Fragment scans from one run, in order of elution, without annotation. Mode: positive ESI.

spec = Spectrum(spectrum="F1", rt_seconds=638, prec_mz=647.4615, peakList={111.1201: 80, 183.1293: 61, 189.1633: 69, 252.2699: 212, 262.2531: 60, 264.2689: 999, 265.2707: 253, 282.2795: 232, 283.2805: 92, 292.2995: 56, 366.3789: 57, 378.3501: 67, 404.2515: 62, 441.2945: 89, 629.6015: 64, 630.6269: 62, 632.6327: 64, 644.4509: 68, 644.5086: 56, 644.6078: 66, 645.6061: 63, 647.4625: 406})

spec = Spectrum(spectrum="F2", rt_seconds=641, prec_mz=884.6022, peakList={89.1075: 95, 184.0708: 138, 199.1668: 118, 204.0808: 102, 227.1970: 118, 239.1801: 86, 264.2737: 100, 286.9973: 84, 305.9828: 136, 339.2971: 168, 413.3169: 127, 450.3489: 86, 463.2598: 114, 490.3903: 86, 540.5289: 113, 661.6110: 93, 837.4918: 120, 866.7298: 97, 868.7617: 93, 876.9542: 89, 882.7325: 91, 884.5991: 999})

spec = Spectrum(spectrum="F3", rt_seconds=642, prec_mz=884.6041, peakList={104.9325: 95, 133.0894: 79, 151.1106: 77, 191.1721: 83, 227.2063: 80, 279.2910: 68, 283.0175: 76, 306.9937: 91, 341.3029: 155, 473.5244: 70, 526.9130: 66, 605.5065: 66, 627.5285: 132, 665.4769: 70, 711.4044: 70, 725.9254: 80, 754.1842: 84, 770.8156: 73, 776.6600: 77, 784.8192: 70, 827.6664: 70, 884.6039: 999})

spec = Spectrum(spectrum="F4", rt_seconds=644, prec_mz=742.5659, peakList={86.0948: 42, 120.9704: 25, 124.9994: 43, 179.1484: 24, 184.0733: 999, 185.0755: 32, 247.1456: 33, 306.2791: 30, 325.2664: 30, 339.2881: 34, 537.5291: 41, 598.5244: 26, 601.5209: 26, 603.5331: 195, 604.5383: 70, 605.5493: 149, 606.5532: 32, 645.4920: 33, 683.4984: 74, 684.5128: 33, 738.5469: 26, 742.5687: 55})

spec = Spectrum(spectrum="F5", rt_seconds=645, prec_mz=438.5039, peakList={93.0730: 60, 111.0743: 70, 111.1162: 89, 121.1053: 63, 123.0831: 66, 132.1014: 62, 133.0880: 86, 163.1495: 52, 209.0330: 53, 214.2469: 58, 233.9048: 55, 240.2711: 58, 241.2766: 57, 249.1988: 52, 298.3123: 65, 309.7882: 54, 337.1825: 67, 393.3522: 64, 417.3705: 55, 421.4373: 62, 436.3968: 55, 438.5052: 999})

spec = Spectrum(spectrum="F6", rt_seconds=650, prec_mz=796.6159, peakList={156.0800: 63, 156.8757: 68, 184.0735: 999, 185.0781: 70, 231.2124: 84, 252.2733: 102, 264.2687: 130, 300.0788: 67, 307.3048: 62, 517.4486: 67, 602.5774: 105, 651.5356: 144, 653.5457: 95, 735.5410: 128, 736.5697: 87, 762.4799: 72, 780.5731: 64, 782.6399: 62, 793.5276: 69, 794.5189: 81, 794.5994: 164, 796.6185: 113})

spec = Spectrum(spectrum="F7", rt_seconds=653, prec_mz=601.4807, peakList={118.0930: 215, 132.1039: 138, 135.0786: 257, 164.1077: 147, 165.1177: 168, 209.2308: 159, 239.1655: 154, 263.1576: 138, 304.2216: 142, 321.2397: 327, 344.7353: 140, 462.7182: 145, 482.5397: 149, 502.4250: 152, 520.4373: 145, 555.5050: 191, 557.4438: 198, 598.6296: 175, 599.4821: 215, 599.5352: 142, 599.6213: 161, 601.4755: 999})

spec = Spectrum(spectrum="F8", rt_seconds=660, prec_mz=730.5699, peakList={95.0830: 86, 97.1018: 46, 129.0524: 53, 141.1612: 51, 153.0915: 55, 153.1259: 55, 183.2148: 48, 184.0730: 999, 185.0705: 48, 265.2496: 47, 294.3224: 52, 337.2762: 50, 339.1325: 53, 339.2889: 375, 339.3396: 97, 340.2908: 117, 392.2921: 72, 586.5246: 62, 587.5487: 67, 589.5314: 51, 590.5441: 102, 591.5618: 56})

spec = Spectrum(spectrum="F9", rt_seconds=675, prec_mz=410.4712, peakList={83.0812: 133, 95.0839: 117, 99.0575: 127, 109.1012: 123, 124.0796: 107, 135.1160: 135, 137.1383: 111, 144.1033: 111, 173.1261: 137, 184.0732: 211, 201.1590: 119, 214.2642: 149, 215.1846: 105, 228.2271: 189, 242.2847: 209, 264.2687: 187, 277.2168: 155, 280.2966: 119, 331.8596: 113, 338.1977: 135, 350.1902: 111, 410.4742: 999})

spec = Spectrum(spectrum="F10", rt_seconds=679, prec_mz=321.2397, peakList={97.0513: 610, 106.9767: 736, 107.0487: 631, 108.8600: 589, 110.0571: 978, 141.1259: 568, 146.0877: 505, 152.1045: 568, 165.1326: 725, 166.1278: 789, 173.1384: 715, 190.1568: 515, 191.1092: 683, 219.1706: 526, 237.1085: 505, 278.1473: 599, 302.2963: 694, 304.1447: 589, 306.2283: 494, 319.1686: 768, 319.2869: 999, 319.3109: 631})

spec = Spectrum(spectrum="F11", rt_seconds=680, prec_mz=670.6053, peakList={95.0835: 142, 110.0350: 174, 124.0902: 142, 137.0958: 177, 174.0839: 162, 177.1132: 214, 212.1616: 174, 252.2633: 147, 254.2467: 145, 265.2684: 167, 266.2878: 174, 301.2121: 177, 309.2446: 157, 311.2964: 147, 354.3150: 167, 395.7667: 152, 533.3303: 140, 536.5732: 388, 650.5580: 155, 667.6055: 152, 668.6063: 191, 670.6104: 999})

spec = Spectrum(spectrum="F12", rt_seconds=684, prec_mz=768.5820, peakList={101.0859: 104, 146.9837: 153, 164.0078: 103, 184.0725: 999, 184.1103: 88, 185.0744: 152, 207.1218: 99, 214.1567: 93, 240.2402: 94, 243.1638: 86, 267.2793: 88, 287.1843: 93, 294.2645: 86, 330.2829: 131, 341.3008: 126, 361.2783: 91, 579.5234: 109, 625.5194: 89, 627.5350: 233, 629.5512: 133, 709.5154: 86, 768.5922: 136})

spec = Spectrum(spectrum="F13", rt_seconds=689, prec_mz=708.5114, peakList={101.0696: 49, 124.0860: 44, 138.1012: 46, 184.0711: 155, 341.2879: 52, 439.1988: 70, 495.2634: 424, 496.2705: 132, 550.9529: 47, 551.3267: 838, 551.4456: 59, 552.3295: 330, 553.3320: 51, 607.3903: 999, 608.3937: 309, 609.3947: 226, 610.4343: 49, 663.4530: 957, 664.4577: 326, 665.4636: 112, 706.5419: 61, 708.5184: 119})

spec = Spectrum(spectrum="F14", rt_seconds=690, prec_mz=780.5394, peakList={86.0938: 172, 122.0976: 174, 123.0928: 197, 146.9841: 267, 184.0743: 999, 231.1669: 163, 389.3056: 226, 551.3224: 174, 552.3259: 203, 577.5023: 183, 597.4810: 183, 599.5182: 167, 607.3942: 513, 608.4016: 192, 639.5714: 179, 640.5880: 160, 641.5880: 203, 663.4545: 816, 664.4558: 549, 723.4775: 219, 777.6266: 228, 780.5487: 289})

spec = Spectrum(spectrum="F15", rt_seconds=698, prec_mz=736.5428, peakList={116.0693: 57, 121.0734: 72, 157.1426: 64, 184.0742: 999, 185.0793: 160, 407.3438: 60, 408.8456: 58, 439.1921: 99, 439.3462: 67, 495.2589: 59, 496.2629: 75, 551.3326: 85, 553.3440: 102, 561.5524: 61, 593.1109: 60, 607.3885: 196, 608.3948: 81, 663.4561: 184, 664.4587: 85, 733.6140: 58, 734.5631: 73, 736.5509: 84})

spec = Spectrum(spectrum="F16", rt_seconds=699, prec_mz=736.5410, peakList={98.9802: 68, 104.1037: 68, 121.1059: 77, 125.0033: 108, 129.0527: 72, 164.0135: 64, 184.0734: 999, 184.1013: 80, 185.0738: 121, 186.0758: 60, 313.2712: 69, 495.2743: 107, 551.3315: 85, 551.4280: 61, 607.3903: 199, 607.5451: 61, 608.3937: 64, 609.3928: 100, 663.4543: 190, 664.4507: 86, 685.4390: 81, 734.5637: 162})

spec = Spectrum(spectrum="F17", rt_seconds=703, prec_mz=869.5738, peakList={108.9728: 92, 116.9449: 75, 117.0933: 88, 124.0861: 81, 165.1164: 100, 166.1095: 110, 184.0701: 88, 191.1187: 90, 204.1412: 191, 204.1693: 81, 205.1011: 92, 206.1253: 78, 207.0893: 82, 207.1244: 999, 208.1094: 185, 208.1296: 387, 209.1059: 264, 209.1512: 77, 255.2319: 85, 303.3361: 101, 584.4398: 77, 664.4620: 82})

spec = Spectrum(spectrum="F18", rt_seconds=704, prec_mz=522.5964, peakList={109.0994: 26, 117.1077: 23, 132.0734: 25, 141.1662: 24, 153.1262: 23, 161.0937: 23, 240.2732: 24, 242.2818: 23, 254.2839: 27, 268.2987: 25, 270.2773: 26, 270.3137: 48, 271.3122: 26, 311.2932: 48, 419.4261: 24, 438.4908: 25, 482.5341: 24, 486.3060: 23, 503.4183: 31, 507.5702: 23, 520.3276: 23, 522.5955: 999})

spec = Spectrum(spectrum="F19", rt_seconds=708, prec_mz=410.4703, peakList={86.0958: 136, 91.0531: 131, 93.0691: 112, 97.0282: 110, 105.0736: 185, 111.0805: 117, 135.1158: 117, 145.1000: 140, 151.0380: 127, 165.1230: 178, 170.1338: 119, 184.0723: 223, 185.1337: 146, 186.2198: 136, 215.1816: 138, 239.1044: 123, 242.2816: 134, 253.2755: 115, 256.1656: 117, 327.2656: 134, 394.3339: 115, 410.4702: 999})

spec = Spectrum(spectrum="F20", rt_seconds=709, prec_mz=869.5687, peakList={150.1063: 147, 165.1111: 229, 183.1457: 100, 184.0696: 111, 190.0232: 119, 204.1113: 111, 206.1144: 111, 207.1248: 999, 207.1477: 123, 208.0023: 137, 208.1075: 298, 208.1296: 183, 209.1029: 201, 209.1287: 111, 210.1147: 119, 211.1071: 111, 339.3038: 123, 591.3544: 107, 606.5546: 102, 679.4701: 113, 686.4319: 125, 687.6399: 141})

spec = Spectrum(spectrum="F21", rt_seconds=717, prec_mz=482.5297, peakList={97.0986: 44, 113.1345: 35, 164.0748: 37, 196.2133: 41, 200.1281: 34, 226.2514: 111, 227.2589: 78, 230.2504: 35, 254.2848: 217, 255.2861: 69, 256.2979: 34, 258.2777: 156, 259.2863: 49, 282.3190: 68, 284.3307: 34, 411.6630: 45, 413.3506: 38, 464.5176: 253, 465.5219: 95, 480.4722: 35, 480.5491: 275, 482.5306: 999})

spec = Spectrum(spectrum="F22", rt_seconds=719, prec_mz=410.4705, peakList={86.0993: 100, 96.9222: 104, 98.0960: 113, 111.0759: 134, 113.1280: 149, 125.0020: 106, 134.0563: 102, 136.1108: 136, 149.0215: 102, 184.0679: 154, 201.0878: 139, 214.2505: 195, 235.2403: 108, 242.2822: 119, 249.2196: 108, 264.2753: 106, 269.1207: 119, 270.3286: 121, 313.3306: 104, 329.1481: 108, 337.1810: 104, 410.4700: 999})

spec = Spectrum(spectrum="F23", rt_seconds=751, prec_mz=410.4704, peakList={45.9916: 85, 101.0693: 90, 109.1006: 195, 115.0757: 123, 122.1073: 88, 131.1607: 97, 149.0165: 103, 158.1547: 152, 184.0741: 97, 184.1901: 93, 197.0963: 88, 200.1668: 155, 205.0845: 90, 214.2473: 99, 231.1088: 88, 242.2797: 96, 247.1305: 114, 282.3122: 90, 313.1225: 87, 348.1529: 93, 390.3396: 94, 410.4704: 999})

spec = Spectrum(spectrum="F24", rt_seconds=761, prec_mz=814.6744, peakList={125.0007: 82, 135.1181: 79, 146.9796: 119, 154.0948: 72, 184.0732: 999, 208.0011: 225, 227.2100: 152, 252.2712: 68, 264.2705: 278, 265.3067: 93, 327.1973: 73, 370.3660: 93, 616.5983: 266, 617.6090: 146, 618.6063: 78, 634.6139: 105, 635.6121: 80, 796.6620: 191, 797.6639: 82, 811.6054: 93, 811.6514: 94, 812.5403: 71})

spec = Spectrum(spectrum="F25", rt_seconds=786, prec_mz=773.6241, peakList={95.0854: 57, 124.9998: 95, 164.0043: 76, 184.0732: 999, 185.0770: 213, 221.0816: 65, 272.2469: 54, 293.2851: 56, 339.2827: 119, 358.0701: 55, 369.1249: 62, 417.3276: 53, 466.5346: 64, 494.5548: 74, 628.5311: 81, 629.5412: 52, 630.5444: 72, 632.5641: 84, 633.5790: 60, 769.5768: 69, 771.6061: 101, 773.6138: 93})

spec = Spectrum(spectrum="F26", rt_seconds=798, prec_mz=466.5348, peakList={104.1118: 230, 144.0196: 141, 152.9936: 158, 164.1485: 185, 167.1006: 190, 177.9850: 151, 183.0540: 148, 184.0267: 151, 184.0717: 759, 185.0733: 158, 199.9481: 153, 200.9247: 146, 207.0770: 163, 209.0267: 161, 224.1075: 143, 237.9804: 161, 247.1657: 146, 263.1318: 185, 264.2789: 158, 286.1301: 178, 407.1262: 166, 466.5341: 999})

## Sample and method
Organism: Homo sapiens sputum microbiota with fermented food microbes
Mass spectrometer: maXis
Material: cystic fibrosis sputum
Treatment: co-culture with fermented food FF10
Data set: CF Sputum vs. Food
